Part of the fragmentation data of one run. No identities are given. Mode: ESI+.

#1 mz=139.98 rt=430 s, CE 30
strong (>30%): 74.097 98.985 116.967 139.983
medium (5-30%): 56.966 80.946 114.089 115.971 117.967
weak (<5%): 81.034 98.956

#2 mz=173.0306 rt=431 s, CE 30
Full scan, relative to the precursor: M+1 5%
strong (>30%): 122.020 148.977 150.015
medium (5-30%): 99.004 125.961 130.967 132.004
weak (<5%): 107.951 149.941 151.018

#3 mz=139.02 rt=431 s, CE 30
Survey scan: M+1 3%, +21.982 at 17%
strong (>30%): 56.966 74.097 98.985 116.967
medium (5-30%): 80.946 114.089 115.971
weak (<5%): 81.034 98.956 114.971

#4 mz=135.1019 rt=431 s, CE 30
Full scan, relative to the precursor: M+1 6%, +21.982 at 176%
strong (>30%): 73.066
medium (5-30%): 89.061
weak (<5%): 74.069

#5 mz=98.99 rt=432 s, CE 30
strong (>30%): 56.966 87.005 88.024
medium (5-30%): 72.938 79.019 96.010 97.010
weak (<5%): 55.055

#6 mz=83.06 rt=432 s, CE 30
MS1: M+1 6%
strong (>30%): 71.030 83.061
medium (5-30%): 56.050 80.035

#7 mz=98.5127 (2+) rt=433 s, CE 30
strong (>30%): 56.966 76.516 87.005 88.024 113.964 131.974
medium (5-30%): 67.511 72.938 79.019 85.521 88.005 96.010 97.010 116.995
weak (<5%): 57.046 58.506 90.948

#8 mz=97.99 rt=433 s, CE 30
strong (>30%): 87.005 96.010
medium (5-30%): 56.050 56.966 72.938 86.007 90.948

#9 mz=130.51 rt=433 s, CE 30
strong (>30%): 87.005 97.010
medium (5-30%): 88.005 88.024 96.010 97.029 106.015 113.964
weak (<5%): 56.966 77.999 115.964

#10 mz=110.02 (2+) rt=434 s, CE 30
strong (>30%): 87.005
medium (5-30%): 56.966 76.516 79.019 85.521 87.506 88.005 88.024 96.010 97.010 113.964 131.975
weak (<5%): 67.511 72.938

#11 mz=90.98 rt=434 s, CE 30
strong (>30%): 56.966
medium (5-30%): 79.019 88.024

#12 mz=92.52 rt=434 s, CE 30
strong (>30%): 60.959 69.507 78.513 87.518
medium (5-30%): 53.673 56.966 57.854 68.168 90.020

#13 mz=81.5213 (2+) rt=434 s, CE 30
strong (>30%): 56.966 71.030 76.516
medium (5-30%): 59.522 67.511 68.527 85.521
weak (<5%): 53.260 63.230 79.018 138.178 143.034

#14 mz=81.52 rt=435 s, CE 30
strong (>30%): 56.966 71.030

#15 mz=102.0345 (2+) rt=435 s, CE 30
strong (>30%): 56.966 67.511 76.516 79.019 88.024
medium (5-30%): 58.506 59.061 60.045 85.521 97.029
weak (<5%): 70.013

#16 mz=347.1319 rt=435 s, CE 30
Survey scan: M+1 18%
strong (>30%): 185.079 301.128 347.133
medium (5-30%): 257.962

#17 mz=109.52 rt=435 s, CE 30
strong (>30%): 87.005
medium (5-30%): 96.010
weak (<5%): 77.999 86.007

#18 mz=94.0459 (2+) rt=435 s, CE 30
strong (>30%): 71.030 80.035
medium (5-30%): 59.522 68.527 71.530 72.029 80.536 81.034 82.538
weak (<5%): 62.025 89.040 100.025 118.035

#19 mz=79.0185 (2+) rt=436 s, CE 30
strong (>30%): 56.966 67.511 76.516
medium (5-30%): 60.045 85.521
weak (<5%): 61.041 88.024

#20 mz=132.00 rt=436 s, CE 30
strong (>30%): 88.005 88.024 97.010 98.008
medium (5-30%): 56.966 60.045 72.938 77.013 86.019 87.005 89.003 90.948 97.029 106.015 107.013 113.964 115.964 122.020
weak (<5%): 79.000 79.019 86.097 99.004 108.959 116.972 117.960

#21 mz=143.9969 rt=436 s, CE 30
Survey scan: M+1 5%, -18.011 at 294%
strong (>30%): 84.960 122.020
medium (5-30%): 79.019 88.024 97.008 102.971 120.024 120.981
weak (<5%): 56.966 97.029 121.967

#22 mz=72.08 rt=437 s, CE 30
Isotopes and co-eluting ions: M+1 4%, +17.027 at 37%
strong (>30%): 55.055 72.082
medium (5-30%): 57.058
weak (<5%): 56.050

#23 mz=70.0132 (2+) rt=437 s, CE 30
strong (>30%): 56.966 102.951 107.162 109.794

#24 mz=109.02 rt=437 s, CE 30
strong (>30%): 87.005
medium (5-30%): 86.007 96.010
weak (<5%): 77.999

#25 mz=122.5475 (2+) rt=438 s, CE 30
strong (>30%): 56.966 79.019 88.024
medium (5-30%): 58.505 67.511 70.013 76.516 97.029
weak (<5%): 79.520 85.521 88.526 90.526 99.531

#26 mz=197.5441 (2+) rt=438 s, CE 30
strong (>30%): 107.050 144.966 177.031 186.036
medium (5-30%): 97.029 126.956 135.020 142.028 146.996 147.020 148.028 151.961 156.026 156.966 157.083 174.986 186.539 219.018 227.022 237.028 245.033
weak (<5%): 57.034 69.034 73.029 85.029 108.053 115.964 116.986 131.049 150.026 161.013 177.533 197.545 201.007 269.034

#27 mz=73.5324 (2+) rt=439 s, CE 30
strong (>30%): 56.050 56.058 57.034
medium (5-30%): 55.055 57.071 59.522 68.426 78.210 97.795 103.636

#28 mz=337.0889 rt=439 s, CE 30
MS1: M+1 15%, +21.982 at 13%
strong (>30%): 337.090
medium (5-30%): 144.976
weak (<5%): 129.939 247.957

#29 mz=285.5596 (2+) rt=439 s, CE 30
strong (>30%): 162.055
medium (5-30%): 52.389 85.995 99.421 125.854 135.795 189.392 256.194 272.563 280.938 282.027 313.364

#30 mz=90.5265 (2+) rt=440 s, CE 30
strong (>30%): 56.966 76.516
medium (5-30%): 67.511 79.019 85.521 88.024
weak (<5%): 58.505

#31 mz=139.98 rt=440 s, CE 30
strong (>30%): 74.097 98.985 116.967 139.982
medium (5-30%): 56.966 80.946 114.089 117.967
weak (<5%): 81.034 98.956 115.970 116.995 118.035

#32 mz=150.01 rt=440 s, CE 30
strong (>30%): 99.004 122.020 128.020
medium (5-30%): 97.008 100.025 105.004 118.035 123.014 125.961 132.004 146.030
weak (<5%): 107.951

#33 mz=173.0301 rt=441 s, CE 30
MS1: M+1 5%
strong (>30%): 122.020 148.977 150.015
medium (5-30%): 99.004 125.962 132.004
weak (<5%): 107.951 130.967 149.941

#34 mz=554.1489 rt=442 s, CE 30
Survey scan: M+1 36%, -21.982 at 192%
strong (>30%): 554.148
medium (5-30%): 74.102 120.131 191.155 218.232 245.146 341.690 384.829 392.094 464.954

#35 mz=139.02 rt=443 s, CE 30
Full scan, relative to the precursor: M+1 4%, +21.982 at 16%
strong (>30%): 56.966 74.097 98.985 116.966
medium (5-30%): 80.946 114.089 114.971 115.970 116.995
weak (<5%): 98.956

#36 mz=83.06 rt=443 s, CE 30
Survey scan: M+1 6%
strong (>30%): 71.030 83.061
medium (5-30%): 56.050 80.035

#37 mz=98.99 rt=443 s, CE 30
strong (>30%): 56.966 87.005 88.024
medium (5-30%): 72.938 79.019 96.010
weak (<5%): 57.046 82.055 90.949 97.010

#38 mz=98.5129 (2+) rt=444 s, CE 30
strong (>30%): 56.966 76.516 87.005 88.024 96.010 113.964 131.975
medium (5-30%): 67.511 72.938 79.019 85.521 116.995
weak (<5%): 71.050 87.506 90.948 97.010 98.512 108.959

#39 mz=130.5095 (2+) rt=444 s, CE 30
strong (>30%): 87.005 97.010
medium (5-30%): 76.516 85.521 87.506 88.005 88.024 96.010 97.029 98.513 99.513 106.015 113.964 172.953
weak (<5%): 56.966 77.999 86.506 108.518 115.965 133.975 190.964

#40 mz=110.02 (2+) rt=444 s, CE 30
strong (>30%): 87.005
medium (5-30%): 56.966 76.516 85.521 87.506 88.024 96.010 97.010 113.964 131.974
weak (<5%): 67.511 79.018 86.007 88.005 98.513

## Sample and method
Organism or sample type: Zea mays
Acquired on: Thermo Q Exactive Orbitrap
Sample: material: Maize kernel; time: 16 days after pollination; method: positive mode; treatment: control temperature (normal day / normal night); chromatography: Reversed phase; ACE Excel 2 C18-PFP (100 x 2.1mm, 2um)
Project: 2014 Biotron Experiment Metabolites
Accession: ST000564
